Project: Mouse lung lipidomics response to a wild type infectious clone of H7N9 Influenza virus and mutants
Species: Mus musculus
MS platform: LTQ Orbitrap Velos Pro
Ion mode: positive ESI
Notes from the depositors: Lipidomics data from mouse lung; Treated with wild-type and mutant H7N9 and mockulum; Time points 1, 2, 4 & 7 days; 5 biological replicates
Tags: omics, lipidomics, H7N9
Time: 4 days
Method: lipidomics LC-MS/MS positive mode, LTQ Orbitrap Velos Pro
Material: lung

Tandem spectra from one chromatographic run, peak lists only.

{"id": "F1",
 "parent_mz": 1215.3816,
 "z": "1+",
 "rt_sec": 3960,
 "peakList": [[255.184,83.8],[520.695,48.3],[585.044,51.2],[838.589,83.6],[877.315,9.1],[919.689,28.1],[941.397,42.1],[951.059,66.7],[960.887,20.6],[1017.207,100.0],[1039.180,41.8],[1057.077,39.2],[1070.161,65.5],[1070.861,47.4],[1156.012,30.2],[1184.186,90.0],[1198.960,18.5]]}

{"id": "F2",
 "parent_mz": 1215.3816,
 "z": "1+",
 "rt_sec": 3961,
 "peakList": [[370.974,8.5],[413.440,50.4],[441.109,37.5],[455.417,42.8],[571.728,55.8],[644.876,18.0],[726.737,70.1],[759.688,41.7],[778.664,23.1],[812.593,33.5],[816.683,9.3],[837.641,38.2],[877.582,32.0],[879.688,42.0],[941.675,18.3],[1097.040,47.9],[1115.936,35.3],[1127.077,47.2],[1134.258,20.5],[1155.155,88.3],[1157.262,43.2],[1197.201,71.2],[1198.137,100.0]]}

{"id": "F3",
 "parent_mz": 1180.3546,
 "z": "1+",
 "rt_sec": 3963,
 "peakList": [[92.889,2.4],[102.922,2.4],[149.046,3.9],[154.063,2.4],[163.060,7.6],[223.065,7.0],[224.062,3.5],[225.045,3.3],[225.059,3.7],[237.079,100.0],[238.080,42.7],[239.076,50.8],[240.077,14.5],[241.072,4.1],[279.767,2.3],[283.048,2.8],[311.097,3.8],[311.689,2.5],[312.098,3.5],[313.097,7.8],[327.726,2.7],[424.444,2.6],[544.870,3.2],[684.121,2.7],[810.278,2.6],[977.725,2.5],[1087.004,2.3],[1120.180,2.5]]}

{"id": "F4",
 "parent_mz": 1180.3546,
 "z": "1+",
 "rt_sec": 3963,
 "peakList": [[909.298,2.4],[1129.673,2.7],[1131.216,100.0],[1180.339,17.1]]}

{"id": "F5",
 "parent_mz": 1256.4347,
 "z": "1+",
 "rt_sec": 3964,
 "peakList": [[403.403,36.1],[559.519,27.1],[576.834,35.4],[586.477,24.5],[625.977,29.2],[630.607,47.2],[684.047,20.4],[708.596,35.3],[879.030,37.9],[929.022,62.0],[930.508,16.2],[973.238,76.5],[1000.817,24.8],[1024.091,51.2],[1027.828,17.4],[1072.166,72.6],[1074.740,35.5],[1127.462,65.2],[1142.259,41.7],[1163.909,36.1],[1171.335,35.5],[1194.479,56.4],[1197.150,35.1],[1198.123,98.3],[1198.987,27.2],[1221.845,31.9],[1239.282,100.0],[1240.088,76.6]]}

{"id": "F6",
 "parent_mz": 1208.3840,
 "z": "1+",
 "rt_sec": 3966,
 "peakList": [[432.249,11.6],[491.408,10.6],[529.360,12.6],[541.470,12.6],[586.308,13.4],[741.966,14.0],[804.655,8.9],[811.674,6.4],[822.016,7.4],[837.766,21.1],[838.671,18.7],[840.457,8.2],[888.497,11.4],[905.677,22.3],[963.979,6.3],[976.804,13.5],[979.942,13.3],[984.082,8.6],[1073.088,4.0],[1078.523,15.4],[1131.392,100.0],[1134.001,24.1],[1142.096,6.2],[1148.821,9.7],[1150.763,9.9],[1162.121,8.9],[1190.394,95.0],[1191.169,16.1]]}

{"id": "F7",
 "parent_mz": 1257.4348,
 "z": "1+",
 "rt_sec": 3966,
 "peakList": [[385.208,20.2],[429.159,23.3],[454.013,16.5],[513.609,10.2],[516.595,15.0],[674.364,47.5],[755.470,24.7],[845.191,32.3],[874.569,71.3],[891.884,56.2],[920.118,40.4],[950.476,14.2],[993.711,29.2],[996.866,60.1],[1003.387,53.5],[1033.907,43.9],[1134.084,57.3],[1173.621,27.9],[1181.302,46.8],[1185.163,36.2],[1190.171,65.0],[1199.737,21.9],[1200.628,21.2],[1223.255,22.3],[1226.811,52.7],[1227.745,22.8],[1240.994,100.0],[1242.051,79.0]]}

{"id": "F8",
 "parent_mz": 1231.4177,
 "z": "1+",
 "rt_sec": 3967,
 "peakList": [[322.147,22.1],[430.120,35.6],[571.365,18.6],[649.330,35.6],[760.369,17.4],[779.868,17.8],[815.013,47.7],[816.844,38.2],[818.052,28.3],[832.823,29.7],[841.767,21.3],[864.761,22.6],[906.027,18.2],[924.828,31.0],[965.630,48.0],[973.614,19.5],[993.927,17.2],[1036.535,24.5],[1059.687,18.9],[1089.406,20.9],[1091.183,19.4],[1107.481,19.2],[1115.124,18.8],[1173.948,26.1],[1191.103,24.3],[1200.625,69.0],[1214.413,100.0],[1215.372,32.9]]}

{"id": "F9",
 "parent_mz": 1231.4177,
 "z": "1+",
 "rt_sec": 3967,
 "peakList": [[558.458,23.2],[618.253,21.3],[681.366,33.7],[823.939,22.5],[833.780,23.8],[872.856,23.3],[929.856,19.8],[950.477,40.7],[958.082,29.2],[963.917,25.7],[971.235,18.0],[983.826,22.6],[1029.871,23.0],[1070.886,28.2],[1082.676,21.1],[1103.024,40.4],[1122.185,21.8],[1136.917,17.8],[1148.767,26.0],[1149.974,31.5],[1168.249,40.1],[1171.316,25.1],[1172.064,49.2],[1173.365,61.9],[1188.350,19.7],[1199.756,59.3],[1213.131,100.0],[1214.325,96.6]]}

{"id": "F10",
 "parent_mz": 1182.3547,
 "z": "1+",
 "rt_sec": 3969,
 "peakList": [[97.094,64.2],[101.135,76.4],[118.837,83.2],[305.915,79.6],[414.017,81.9],[425.695,84.1],[476.747,87.3],[565.360,84.1],[614.586,100.0],[617.848,81.0],[636.623,74.8],[681.461,86.2],[726.780,92.3],[739.975,90.3],[835.862,86.5],[1031.163,94.2],[1131.046,94.0],[1168.632,79.3]]}

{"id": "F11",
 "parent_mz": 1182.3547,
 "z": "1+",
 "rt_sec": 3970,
 "peakList": [[909.297,1.7],[1131.504,2.9],[1132.646,14.3],[1133.365,67.0],[1134.073,1.4],[1182.361,100.0]]}

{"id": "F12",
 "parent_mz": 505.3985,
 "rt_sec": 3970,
 "peakList": [[221.109,12.2],[223.038,5.4],[253.143,3.9],[281.006,43.9],[282.051,22.8],[283.002,57.5],[343.006,7.8],[359.396,5.5],[361.181,4.9],[391.335,3.9],[393.441,4.6],[415.112,4.6],[415.965,4.0],[417.117,36.9],[418.161,6.8],[442.337,4.3],[445.452,12.5],[447.139,10.9],[448.136,4.8],[459.440,8.5],[460.409,34.5],[461.685,4.0],[469.485,4.4],[486.882,16.6],[487.508,100.0],[488.583,31.7],[490.145,3.9],[496.918,8.3]]}

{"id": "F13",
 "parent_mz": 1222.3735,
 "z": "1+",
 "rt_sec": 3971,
 "peakList": [[357.248,56.5],[373.230,70.2],[411.357,44.6],[415.052,25.6],[756.532,36.8],[782.690,41.1],[791.803,44.7],[824.080,24.8],[828.776,37.4],[846.772,34.8],[856.690,57.8],[865.707,24.1],[904.520,28.8],[989.849,23.1],[1023.894,26.0],[1039.902,100.0],[1065.938,33.7],[1091.245,38.4],[1122.080,22.6],[1144.694,32.8],[1145.646,52.3],[1162.584,84.1],[1172.247,58.3],[1173.583,55.3],[1190.554,41.8],[1191.958,22.0],[1204.346,82.7],[1205.106,69.1]]}

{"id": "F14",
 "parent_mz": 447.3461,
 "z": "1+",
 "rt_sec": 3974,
 "peakList": [[85.120,16.0],[99.101,16.1],[141.069,68.7],[148.984,4.2],[289.039,100.0],[307.171,30.4],[431.112,3.3]]}

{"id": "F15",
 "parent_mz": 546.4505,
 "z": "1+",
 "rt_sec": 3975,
 "peakList": [[293.282,2.2],[413.363,2.7],[442.765,2.4],[447.413,100.0],[457.699,2.3],[465.471,3.2],[483.330,10.1],[486.539,5.3],[487.400,3.3],[488.356,6.0],[490.450,2.6],[501.434,6.4],[511.442,2.6],[518.507,3.7],[527.750,6.1],[528.494,43.1],[529.452,53.2],[538.061,2.7]]}

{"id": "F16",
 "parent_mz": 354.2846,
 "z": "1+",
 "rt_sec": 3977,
 "peakList": [[103.034,100.0],[175.048,67.4],[267.042,3.2],[336.409,7.0],[337.229,31.3]]}

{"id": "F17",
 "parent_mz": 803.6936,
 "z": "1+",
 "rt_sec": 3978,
 "peakList": [[184.052,100.0],[185.021,12.0],[186.008,4.3],[661.645,3.0],[662.676,22.7],[759.646,3.2],[760.645,7.1],[784.867,7.7],[785.789,21.4],[803.683,22.5]]}

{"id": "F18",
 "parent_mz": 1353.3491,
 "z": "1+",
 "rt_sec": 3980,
 "peakList": [[281.022,21.3],[325.045,42.7],[326.265,9.4],[341.030,63.9],[342.041,23.6],[346.089,10.7],[355.072,82.2],[356.106,29.7],[371.116,50.0],[416.120,11.5],[429.052,81.7],[430.076,20.1],[445.174,100.0],[446.316,29.3],[449.851,10.6],[504.104,20.8],[519.620,10.4],[520.866,10.9],[866.005,7.1],[940.692,9.1],[1105.449,18.8],[1106.238,8.5],[1110.932,8.6],[1273.500,7.2],[1288.572,7.8],[1293.401,31.1],[1335.220,32.5],[1340.539,8.0]]}

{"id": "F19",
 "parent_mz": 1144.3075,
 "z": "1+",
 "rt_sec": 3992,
 "peakList": [[237.023,100.0],[237.960,32.7],[267.032,7.7],[281.016,16.4],[311.047,38.8],[312.036,13.5],[341.046,13.5],[342.050,7.8],[355.044,30.3],[356.001,16.9],[371.123,16.7],[372.134,12.1],[385.091,15.6],[386.168,10.2],[429.126,24.4],[430.168,14.2],[445.133,8.8],[446.206,6.8],[459.223,7.1],[460.155,9.6],[503.100,12.2],[533.195,8.5],[534.153,8.0],[607.201,15.3],[608.215,13.8],[682.212,9.4],[756.204,8.0],[830.251,13.8]]}

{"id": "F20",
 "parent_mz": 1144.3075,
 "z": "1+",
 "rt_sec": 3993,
 "peakList": [[237.016,100.0],[250.913,2.3],[266.948,7.5],[280.987,14.7],[311.062,34.3],[324.996,6.1],[340.964,16.8],[355.030,34.0],[371.044,18.3],[385.075,13.9],[415.046,3.4],[429.070,34.0],[445.088,15.7],[459.086,12.5],[503.123,11.9],[519.114,7.5],[533.120,11.4],[607.226,16.7],[681.201,17.0],[755.178,10.9],[829.245,14.5],[837.721,2.1],[1111.352,4.6],[1112.315,5.1]]}

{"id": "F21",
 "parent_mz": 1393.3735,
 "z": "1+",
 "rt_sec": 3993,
 "peakList": [[433.492,36.9],[499.531,27.3],[780.765,22.9],[795.853,23.8],[800.453,30.4],[827.662,19.5],[1022.789,41.9],[1025.126,32.5],[1154.874,45.0],[1170.656,47.1],[1174.777,14.3],[1175.760,15.0],[1191.877,37.0],[1266.328,14.1],[1348.393,39.1],[1350.527,17.4],[1364.224,25.2],[1377.520,100.0]]}

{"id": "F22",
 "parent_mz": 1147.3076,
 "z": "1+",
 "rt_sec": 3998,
 "peakList": [[163.060,2.2],[223.063,6.1],[237.079,100.0],[238.079,29.7],[239.076,22.5],[240.076,3.6],[299.063,2.3],[311.098,5.1]]}

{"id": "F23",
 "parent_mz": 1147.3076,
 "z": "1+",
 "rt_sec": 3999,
 "peakList": [[237.062,100.0],[238.195,52.3],[239.132,48.6],[267.007,12.6],[282.082,10.2],[311.196,38.6],[312.224,23.3],[313.051,15.7],[355.172,34.1],[356.089,21.0],[371.171,30.2],[372.169,30.1],[373.197,22.1],[374.058,16.1],[385.133,25.7],[429.186,21.4],[430.259,10.5],[431.230,19.4],[446.228,16.6],[447.195,16.4],[448.272,10.2],[503.299,11.1],[522.335,10.2],[536.301,11.1],[608.386,19.0],[609.248,16.9],[681.485,11.5],[683.253,11.4]]}

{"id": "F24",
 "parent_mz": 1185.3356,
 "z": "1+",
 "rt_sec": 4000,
 "peakList": [[350.228,41.6],[545.460,63.8],[587.352,64.1],[650.623,36.0],[795.675,81.1],[825.857,40.2],[833.436,80.0],[837.997,69.0],[838.799,78.1],[846.756,80.5],[864.697,40.7],[871.658,36.7],[931.221,48.1],[992.901,40.1],[998.127,51.5],[1024.257,100.0],[1028.120,44.8],[1043.041,38.4],[1068.845,82.2],[1090.372,78.5],[1093.077,44.5],[1125.304,49.1],[1126.983,49.3],[1127.848,87.5],[1145.840,65.3],[1154.216,43.4],[1168.323,85.7],[1169.054,57.5]]}

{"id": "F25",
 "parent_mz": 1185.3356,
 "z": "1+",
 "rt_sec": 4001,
 "peakList": [[489.233,12.1],[532.338,11.0],[568.812,14.5],[586.713,10.5],[746.623,9.3],[813.692,13.5],[818.827,12.4],[835.829,12.7],[837.164,22.6],[837.765,50.9],[838.870,11.1],[845.752,12.3],[867.436,9.6],[894.915,16.5],[915.868,19.3],[1023.473,13.1],[1052.992,13.8],[1079.960,10.8],[1085.772,15.8],[1122.213,20.9],[1125.535,35.9],[1126.182,13.5],[1127.794,10.5],[1149.205,18.8],[1151.386,9.2],[1152.836,17.6],[1167.051,23.1],[1168.142,100.0]]}

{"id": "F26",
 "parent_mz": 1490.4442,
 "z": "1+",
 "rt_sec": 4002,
 "peakList": [[503.169,28.7],[707.337,15.8],[755.595,45.2],[756.562,100.0],[782.716,30.5],[858.695,22.8],[867.699,14.6],[873.518,37.9],[875.059,21.9],[889.562,12.2],[892.277,25.7],[900.527,17.4],[926.608,73.8],[1210.362,23.1],[1214.883,37.7],[1322.562,21.4],[1334.716,40.5],[1388.431,11.2],[1405.348,12.5],[1430.316,17.5],[1442.481,30.5],[1444.645,34.9],[1453.017,49.0],[1472.671,18.8],[1474.847,12.2]]}

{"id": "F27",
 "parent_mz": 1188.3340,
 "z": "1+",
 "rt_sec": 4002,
 "peakList": [[341.138,11.5],[355.087,14.4],[473.103,12.2],[541.456,10.8],[556.906,13.9],[563.220,15.5],[579.559,12.8],[780.639,25.7],[797.469,21.0],[816.161,11.2],[820.732,31.8],[837.880,26.6],[843.274,30.8],[917.306,24.7],[1047.010,14.8],[1074.579,11.6],[1102.157,13.3],[1111.428,29.5],[1114.068,13.9],[1125.525,22.1],[1128.727,13.3],[1129.572,11.2],[1130.913,11.5],[1139.432,100.0],[1157.372,14.2],[1170.073,23.7],[1170.981,19.8],[1188.326,62.3]]}

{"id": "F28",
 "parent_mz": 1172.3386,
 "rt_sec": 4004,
 "peakList": [[311.219,28.6],[607.141,32.0],[628.650,19.5],[727.820,23.8],[837.814,87.4],[838.784,32.0],[839.792,23.5],[843.842,16.6],[868.085,32.8],[888.250,19.1],[912.003,18.6],[919.783,22.7],[920.709,19.1],[997.936,24.9],[1031.054,17.7],[1055.006,33.1],[1073.192,27.8],[1091.230,22.3],[1094.064,25.0],[1109.168,15.4],[1112.014,70.0],[1112.914,28.9],[1114.000,41.9],[1123.303,15.4],[1135.982,49.8],[1137.217,28.2],[1154.173,100.0],[1155.169,74.4]]}

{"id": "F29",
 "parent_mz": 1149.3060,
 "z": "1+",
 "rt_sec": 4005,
 "peakList": [[149.045,3.0],[204.110,2.0],[207.070,2.7],[223.063,11.8],[224.063,3.3],[225.045,4.7],[237.079,100.0],[238.080,45.0],[239.076,39.3],[240.076,11.7],[311.103,2.5],[313.091,2.3],[390.181,2.0],[632.880,2.4],[688.628,2.4],[1003.744,2.1]]}

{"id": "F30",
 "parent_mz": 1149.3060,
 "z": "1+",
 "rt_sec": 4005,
 "peakList": [[237.051,29.9],[238.068,9.6],[239.115,22.2],[281.176,4.0],[311.171,7.2],[312.072,9.3],[313.164,5.2],[314.228,3.9],[341.077,7.3],[355.214,3.7],[356.003,6.6],[357.151,8.1],[358.137,4.0],[373.151,3.0],[387.291,3.6],[429.209,4.3],[432.181,5.7],[536.308,3.2],[610.243,4.2],[684.358,3.5],[685.279,3.5],[758.533,3.1],[1102.177,3.0],[1116.538,10.2],[1117.484,3.5],[1131.128,8.2],[1132.294,6.9],[1149.296,100.0]]}

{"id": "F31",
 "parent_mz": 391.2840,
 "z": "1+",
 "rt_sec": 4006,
 "peakList": [[113.102,36.0],[148.976,97.1],[166.972,18.4],[233.101,2.2],[261.075,21.5],[279.122,100.0],[373.311,9.4],[374.266,3.5]]}

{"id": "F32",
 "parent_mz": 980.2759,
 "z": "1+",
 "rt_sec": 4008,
 "peakList": [[147.066,4.7],[149.045,77.1],[167.055,16.0],[207.031,6.0],[209.011,4.8],[221.084,82.3],[225.043,54.7],[227.022,3.9],[239.095,32.8],[266.999,7.6],[281.051,73.1],[285.010,34.0],[295.104,5.2],[299.062,100.0],[326.967,6.3],[341.018,58.3],[344.976,18.2],[355.069,92.1],[359.029,87.6],[400.984,11.9],[415.037,40.1],[418.997,5.2],[429.088,20.9],[475.003,6.9],[503.106,2.7]]}

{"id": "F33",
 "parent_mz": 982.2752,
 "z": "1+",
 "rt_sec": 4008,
 "peakList": [[149.045,100.0],[150.044,10.3],[151.041,7.6],[167.055,17.5],[221.084,55.2],[222.085,10.8],[223.080,8.9],[225.042,54.3],[226.042,10.6],[239.094,25.0],[281.051,48.6],[282.051,17.4],[283.049,12.1],[285.010,29.7],[286.011,11.7],[287.008,11.6],[299.061,56.5],[300.063,21.0],[301.060,16.1],[341.018,32.5],[342.019,9.6],[343.016,12.8],[344.976,16.5],[355.070,17.8],[357.068,9.0],[359.028,39.8],[360.028,15.3],[361.024,19.4]]}

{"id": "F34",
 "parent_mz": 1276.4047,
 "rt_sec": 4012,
 "peakList": [[385.188,3.0],[488.955,6.8],[533.702,3.6],[838.840,7.4],[977.326,14.6],[979.066,9.6],[1188.245,7.5],[1197.909,11.2],[1199.382,100.0],[1216.076,11.7],[1223.191,6.9]]}

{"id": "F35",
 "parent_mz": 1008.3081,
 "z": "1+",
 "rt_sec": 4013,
 "peakList": [[291.287,18.0],[321.988,10.4],[341.042,10.3],[353.360,12.0],[355.127,50.5],[429.114,67.2],[483.442,20.1],[503.164,88.8],[509.353,27.3],[518.659,14.6],[578.721,15.2],[657.623,10.0],[700.454,17.3],[754.949,14.3],[791.766,42.0],[803.559,17.8],[820.446,28.4],[825.760,16.5],[834.620,10.8],[940.126,19.1],[948.118,44.9],[963.067,66.3],[965.150,14.5],[970.634,13.1],[975.865,24.5],[989.985,100.0],[991.012,34.3],[992.191,22.5]]}

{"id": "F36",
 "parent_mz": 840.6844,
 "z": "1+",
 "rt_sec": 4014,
 "peakList": [[184.137,2.1],[197.030,33.1],[231.139,2.6],[237.156,5.7],[273.254,2.0],[341.291,2.2],[543.540,3.4],[545.554,2.6],[577.588,2.0],[599.579,4.0],[601.655,5.7],[645.665,2.0],[655.660,23.2],[656.786,2.7],[699.722,2.5],[763.662,3.1],[777.734,6.4],[779.701,11.9],[780.673,100.0],[781.713,41.4],[782.661,2.3],[793.703,4.2],[795.686,33.7],[796.777,2.3],[823.136,2.5],[823.824,8.8]]}

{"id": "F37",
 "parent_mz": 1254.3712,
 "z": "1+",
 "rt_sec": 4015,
 "peakList": [[983.350,3.0],[1204.237,8.9],[1205.318,100.0],[1206.328,2.2]]}

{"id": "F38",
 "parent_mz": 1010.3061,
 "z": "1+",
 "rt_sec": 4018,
 "peakList": [[340.874,19.6],[343.241,14.1],[355.007,61.7],[399.098,28.3],[678.549,19.8],[714.703,61.2],[805.542,46.9],[813.604,100.0],[854.867,44.0],[860.785,62.5],[877.869,56.9],[894.025,40.1],[922.264,32.7],[938.184,72.0],[946.858,32.0],[949.519,19.4],[951.284,51.8],[965.347,69.6],[968.109,34.0],[991.916,71.4],[993.869,45.3],[1004.102,52.0]]}

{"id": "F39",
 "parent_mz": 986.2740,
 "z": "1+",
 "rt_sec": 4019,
 "peakList": [[149.045,100.0],[151.042,40.4],[221.084,68.1],[222.083,26.6],[223.081,44.3],[225.043,52.7],[227.039,30.7],[239.094,26.8],[241.092,23.4],[281.050,35.5],[282.052,27.0],[283.048,55.8],[299.062,50.0],[300.063,32.4],[301.058,66.4],[302.060,22.8],[341.018,24.7],[343.016,42.4],[344.015,23.5],[355.070,26.9],[356.070,29.7],[357.067,56.2],[358.067,41.4],[359.034,31.9],[360.029,28.7],[361.026,69.9],[362.026,39.1],[417.034,25.2]]}

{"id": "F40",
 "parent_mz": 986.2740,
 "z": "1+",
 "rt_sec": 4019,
 "peakList": [[281.019,43.7],[282.014,45.5],[283.035,78.7],[284.000,29.5],[285.012,26.8],[340.998,19.9],[341.982,13.7],[343.007,38.4],[343.989,21.1],[345.093,18.2],[355.052,22.6],[356.060,21.4],[357.075,53.6],[358.072,27.9],[359.036,25.9],[429.107,18.7],[430.134,43.4],[431.085,100.0],[432.077,74.9],[433.075,71.6],[434.057,26.2],[504.162,21.7],[505.127,64.0],[506.148,65.4],[507.114,76.2],[508.191,24.6],[509.151,20.5],[969.235,40.4]]}

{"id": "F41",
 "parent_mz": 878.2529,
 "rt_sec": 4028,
 "peakList": [[184.065,56.3],[355.035,17.1],[371.083,28.7],[478.472,13.2],[565.629,19.6],[578.552,13.8],[605.578,34.6],[607.264,16.3],[657.591,13.4],[694.599,13.5],[736.918,13.3],[737.842,100.0],[752.633,19.3],[797.063,13.1],[800.756,25.6],[801.677,40.2],[807.822,16.0],[815.098,20.8],[818.711,67.5],[819.529,36.9],[829.315,53.8],[832.900,26.1],[833.809,16.2],[834.718,16.9],[835.854,36.0],[859.760,55.4],[860.563,22.4],[861.649,41.5]]}

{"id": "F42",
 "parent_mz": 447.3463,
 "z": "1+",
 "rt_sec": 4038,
 "peakList": [[141.082,67.2],[148.977,5.5],[289.111,100.0],[307.153,29.8],[431.166,2.1]]}

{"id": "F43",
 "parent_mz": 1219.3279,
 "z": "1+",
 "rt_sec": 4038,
 "peakList": [[281.073,33.6],[311.083,82.2],[312.172,41.4],[313.035,18.5],[341.047,21.3],[343.048,20.7],[355.149,100.0],[356.966,14.8],[371.204,30.6],[385.141,16.1],[387.224,21.2],[415.085,40.6],[429.218,42.5],[430.158,19.8],[431.319,33.2],[447.182,38.3],[503.170,26.9],[504.476,14.5],[607.325,63.9],[608.210,14.4],[756.318,19.1],[829.326,36.7],[831.319,35.8],[905.394,35.7],[958.172,15.4],[1187.609,42.3],[1188.533,20.6],[1202.366,44.6]]}

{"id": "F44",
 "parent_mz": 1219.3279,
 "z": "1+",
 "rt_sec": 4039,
 "peakList": [[265.029,22.0],[266.991,21.6],[281.127,66.3],[311.170,90.7],[312.126,46.0],[341.123,53.9],[342.221,24.2],[355.171,80.0],[356.182,70.0],[371.326,43.6],[385.174,59.1],[415.065,20.2],[429.208,100.0],[430.191,35.1],[445.012,62.7],[459.305,38.6],[460.295,57.4],[503.188,38.6],[504.247,52.7],[519.155,29.6],[607.265,56.5],[608.287,32.0],[681.237,22.2],[755.384,33.6],[829.472,22.5],[904.384,24.4],[1187.457,48.2],[1201.756,31.4]]}

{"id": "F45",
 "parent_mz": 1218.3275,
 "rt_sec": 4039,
 "peakList": [[266.954,14.9],[281.034,26.8],[311.091,100.0],[325.144,10.9],[341.085,42.3],[354.977,88.8],[371.151,44.9],[385.136,65.4],[429.140,90.2],[445.054,34.3],[459.198,41.7],[503.125,49.7],[519.232,33.7],[533.258,56.4],[607.276,59.4],[681.282,56.8],[754.692,7.3],[755.338,19.2],[829.389,19.1],[903.288,23.7],[903.895,6.7],[946.087,7.6],[1118.276,6.8],[1137.106,6.8],[1184.120,10.3],[1185.233,25.8],[1186.406,16.7],[1200.234,37.7]]}

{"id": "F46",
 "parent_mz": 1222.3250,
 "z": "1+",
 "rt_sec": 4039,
 "peakList": [[311.067,78.1],[312.194,61.5],[342.078,26.5],[344.074,38.3],[355.297,77.1],[356.206,53.0],[357.116,42.2],[358.131,32.2],[371.200,54.7],[373.235,75.9],[385.284,33.1],[386.127,35.2],[429.143,100.0],[431.230,41.3],[432.176,38.4],[483.703,30.4],[504.444,28.2],[505.202,50.6],[521.024,33.3],[533.271,29.4],[582.638,28.9],[684.271,49.1],[831.400,57.6],[833.273,49.0],[906.490,81.0],[907.291,46.1],[1162.474,46.9],[1204.052,53.7]]}

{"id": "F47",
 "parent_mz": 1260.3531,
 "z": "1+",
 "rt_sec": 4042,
 "peakList": [[443.307,25.6],[567.169,22.4],[643.296,31.4],[654.580,31.6],[674.560,22.7],[727.636,31.3],[736.768,29.0],[769.101,33.3],[793.599,38.3],[837.714,33.6],[880.707,22.0],[1008.000,23.0],[1073.357,43.2],[1089.280,49.3],[1152.066,27.0],[1171.200,21.9],[1171.989,29.9],[1174.257,58.1],[1199.526,32.6],[1201.237,34.4],[1202.511,64.6],[1203.253,29.1],[1215.216,22.3],[1217.297,24.9],[1218.148,74.7],[1225.198,22.0],[1231.976,52.1],[1243.128,100.0]]}

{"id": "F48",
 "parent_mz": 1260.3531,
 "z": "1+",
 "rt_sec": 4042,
 "peakList": [[313.208,16.5],[371.040,24.9],[382.124,21.9],[541.523,20.5],[625.393,25.3],[680.510,25.5],[715.539,55.3],[803.279,25.0],[806.814,38.2],[860.944,19.7],[913.990,32.2],[951.750,31.2],[960.714,24.9],[978.901,24.7],[980.626,42.5],[1006.113,32.3],[1013.038,40.8],[1024.728,28.8],[1086.153,25.3],[1114.220,48.2],[1150.964,31.6],[1171.953,31.6],[1188.167,38.3],[1200.177,76.9],[1217.316,19.4],[1242.336,100.0],[1243.136,71.5],[1244.109,34.7]]}

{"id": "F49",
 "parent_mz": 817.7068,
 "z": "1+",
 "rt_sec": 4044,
 "peakList": [[184.012,100.0],[185.003,16.0],[186.004,3.7],[518.547,3.6],[519.485,16.8],[520.499,21.3],[545.545,3.2],[546.562,8.5],[573.611,5.2],[574.534,9.7],[576.596,2.9],[599.654,9.3],[600.575,19.8],[602.646,2.7],[782.839,6.0],[798.734,8.2],[799.801,26.3],[800.762,66.2],[801.781,2.0]]}

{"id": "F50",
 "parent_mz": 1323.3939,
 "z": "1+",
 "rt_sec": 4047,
 "peakList": [[223.063,9.5],[228.220,6.6],[237.079,100.0],[238.079,16.5],[270.283,6.3],[324.933,5.6],[386.126,6.5],[409.839,5.3],[410.397,5.1],[476.765,5.2],[662.879,5.5],[914.910,5.6],[1022.575,6.3],[1088.299,5.9],[1229.025,5.9],[1243.938,12.0],[1298.653,9.3]]}

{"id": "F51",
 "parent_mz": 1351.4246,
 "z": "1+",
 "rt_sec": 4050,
 "peakList": [[608.123,21.6],[652.257,3.6],[765.825,10.2],[855.880,3.5],[1223.948,6.9],[1273.232,20.1],[1274.348,6.3],[1275.459,100.0],[1290.617,8.9],[1292.255,12.7],[1303.580,12.2],[1334.734,18.1]]}
